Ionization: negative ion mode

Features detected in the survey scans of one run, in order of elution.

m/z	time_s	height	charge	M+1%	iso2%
199.803	650	4.3e1	-	-	-
137.007	650	3.5e1	-	-	-
182.867	650	9.2e0	-	-	-
201.817	651	1.0e1	-	-	-
136.871	651	2.2e1	-	-	-
168.836	652	5.0e1	-	-	-
141.868	652	1.9e1	-	-	-
134.988	652	7.1e0	-	-	-
112.984	652	7.3e0	-	-	-
318.718	653	7.1e0	-	-	-
173.877	653	7.1e0	-	-	-
100.930	653	2.4e1	-	-	-
102.913	653	6.1e0	-	-	-
265.148	654	2.2e1	-	-	-
170.831	654	6.0e1	-	-	-
162.839	654	5.5e1	-	-	-
485.288	654	1.8e1	-	-	-
101.947	654	6.1e0	-	-	-
146.899	654	5.1e0	-	-	-
128.875	655	5.1e0	-	-	-
405.271	656	1.8e1	-	-	-
183.012	656	1.2e1	-	-	-
172.830	656	6.2e1	-	-	-
206.968	656	8.1e0	-	-	-
339.197	657	1.4e1	-	-	-
146.933	658	8.1e0	-	-	-
164.833	658	1.9e1	-	-	-
159.864	658	1.9e1	-	-	-
122.896	658	8.1e0	-	-	-
297.143	658	5.1e0	-	-	-
210.817	659	5.1e0	-	-	-
141.866	659	1.6e1	-	-	-
176.827	660	1.6e1	-	-	-
102.949	660	1.8e1	-	-	-
145.929	660	1.2e1	-	-	-
118.990	660	8.1e0	-	-	-
137.008	661	2.9e1	-	-	-
161.867	661	2.1e1	-	-	-
129.872	661	1.0e1	-	-	-
162.979	661	9.1e0	-	-	-
143.866	661	1.0e1	-	-	-
112.983	662	7.1e0	-	-	-
117.929	662	2.4e1	-	-	-
318.722	662	1.0e1	-	-	-
114.934	663	1.0e1	-	-	-
134.875	663	2.0e1	-	-	-
178.854	663	9.5e0	-	-	-
168.837	664	5.9e1	-	-	-
265.145	664	3.0e1	-	-	-
265.153	664	2.8e1	-	-	-
138.874	664	1.8e1	-	-	-
102.947	664	1.8e1	-	-	-
180.861	665	1.4e1	-	-	-
112.977	665	8.1e0	-	-	-
164.838	665	2.2e1	-	-	-
173.872	665	8.6e0	-	-	-
136.869	666	2.4e1	-	-	-
100.932	666	1.8e1	-	-	-
174.829	666	4.1e1	-	-	-
485.287	667	1.6e1	-	-	-
158.842	667	5.1e0	-	-	-
161.863	667	1.4e1	-	-	-
144.902	667	5.1e0	-	-	-
102.951	668	1.6e1	-	-	-
297.153	668	1.2e1	-	-	-
145.932	668	9.1e0	-	-	-
151.878	668	7.1e0	-	-	-
135.900	669	5.9e0	-	-	-
172.829	669	5.7e1	-	-	-
405.263	669	2.3e1	-	-	-
138.869	669	2.0e1	-	-	-
153.875	669	8.1e0	-	-	-
199.802	670	3.6e1	-	-	-
102.907	670	5.2e0	-	-	-
183.011	671	1.3e1	-	-	-
114.931	671	1.1e1	-	-	-
174.828	671	3.3e1	-	-	-
129.867	671	8.1e0	-	-	-
118.930	672	5.9e0	-	-	-
164.840	672	2.0e1	-	-	-
339.195	672	1.2e1	-	-	-
297.735	672	6.1e0	-	-	-
199.807	673	4.7e1	-	-	-
146.938	673	1.4e1	-	-	-
179.844	673	8.7e0	-	-	-
162.983	673	7.1e0	-	-	-
117.928	673	2.3e1	-	-	-
136.876	674	3.2e1	-	-	-
145.930	674	9.3e0	-	-	-
137.006	675	2.9e1	-	-	-
140.868	675	7.1e0	-	-	-
100.929	675	1.9e1	-	-	-
157.861	675	1.0e1	-	-	-
183.018	675	9.1e0	-	-	-
178.978	675	8.5e0	-	-	-
114.948	675	6.1e0	-	-	-
279.163	676	8.1e0	-	-	-
136.871	676	2.8e1	-	-	-
118.926	676	7.6e0	-	-	-
318.726	677	6.1e0	-	-	-
100.934	677	2.6e1	-	-	-
266.154	677	1.4e1	-	-	-
118.991	677	7.6e0	-	-	-
125.875	678	3.6e1	-	-	-
339.201	678	1.8e1	-	-	-
103.919	678	7.1e0	-	-	-
188.853	678	5.1e0	-	-	-
157.866	678	7.7e0	-	-	-
137.009	679	3.2e1	-	-	-
135.903	679	6.1e0	-	-	-
297.150	679	1.1e1	-	-	-
102.948	680	1.4e1	-	-	-
314.736	680	9.1e0	-	-	-
178.871	680	9.1e0	-	-	-
122.896	681	7.8e0	-	-	-
266.151	682	1.4e1	-	-	-
201.805	682	1.1e1	-	-	-
118.933	682	6.1e0	-	-	-
207.835	682	8.9e0	-	-	-
182.863	682	8.1e0	-	-	-
219.848	682	5.1e0	-	-	-
102.914	683	5.6e0	-	-	-
316.726	683	1.1e1	-	-	-
135.898	683	8.1e0	-	-	-
140.864	683	5.1e0	-	-	-
199.803	684	4.5e1	-	-	-
176.831	684	1.2e1	-	-	-
159.871	684	9.1e0	-	-	-
151.877	685	1.1e1	-	-	-
127.872	686	3.1e1	-	-	-
161.862	686	1.3e1	-	-	-
164.835	687	2.2e1	-	-	-
100.930	687	1.9e1	-	-	-
117.928	687	1.9e1	-	-	-
176.828	687	1.3e1	-	-	-
157.864	687	1.0e1	-	-	-
138.874	688	1.7e1	-	-	-
114.935	688	1.3e1	-	-	-
101.942	688	7.6e0	-	-	-
174.826	688	2.7e1	-	-	-
297.157	688	1.1e1	-	-	-
118.925	689	7.5e0	-	-	-
201.801	690	1.4e1	-	-	-
214.813	690	7.1e0	-	-	-
485.284	691	2.2e1	-	-	-
100.926	691	1.9e1	-	-	-
129.870	691	1.7e1	-	-	-
102.946	692	1.6e1	-	-	-
339.205	692	1.1e1	-	-	-
103.917	692	8.1e0	-	-	-
128.928	692	6.1e0	-	-	-
199.807	693	3.5e1	-	-	-
406.270	693	7.1e0	-	-	-
126.885	693	9.9e0	-	-	-
145.933	693	9.1e0	-	-	-
177.849	694	6.1e0	-	-	-
405.268	694	2.5e1	-	-	-
314.734	694	1.1e1	-	-	-
136.874	695	3.4e1	-	-	-
180.868	695	1.5e1	-	-	-
102.950	695	1.4e1	-	-	-
143.861	695	1.1e1	-	-	-
141.872	695	1.2e1	-	-	-
162.979	696	9.1e0	-	-	-
122.895	696	5.1e0	-	-	-
179.841	697	9.9e0	-	-	-
137.007	697	2.6e1	-	-	-
279.159	697	9.2e0	-	-	-
158.849	697	6.1e0	-	-	-
103.916	698	8.4e0	-	-	-
318.720	699	1.1e1	-	-	-
164.837	699	2.8e1	-	-	-
180.857	699	1.0e1	-	-	-
138.872	700	2.1e1	-	-	-
134.988	701	1.4e1	-	-	-
118.926	701	6.1e0	-	-	-
100.934	701	1.9e1	-	-	-
293.179	701	7.1e0	-	-	-
125.874	702	3.8e1	-	-	-
267.145	702	9.1e0	-	-	-
183.012	702	9.0e0	-	-	-
126.883	702	7.1e0	-	-	-
134.888	702	4.5e1	-	-	-
206.974	702	1.2e1	-	-	-
470.205	702	8.2e0	-	-	-
177.843	702	7.1e0	-	-	-
199.804	703	4.1e1	-	-	-
207.831	703	6.1e0	-	-	-
176.824	704	1.3e1	-	-	-
146.938	704	1.0e1	-	-	-
206.820	704	6.1e0	-	-	-
141.868	704	1.7e1	-	-	-
266.157	704	1.3e1	-	-	-
277.149	705	1.2e1	-	-	-
136.872	705	3.8e1	-	-	-
103.918	705	1.1e1	-	-	-
206.965	705	9.1e0	-	-	-
140.869	705	8.2e0	-	-	-
157.865	706	8.1e0	-	-	-
143.860	706	8.1e0	-	-	-
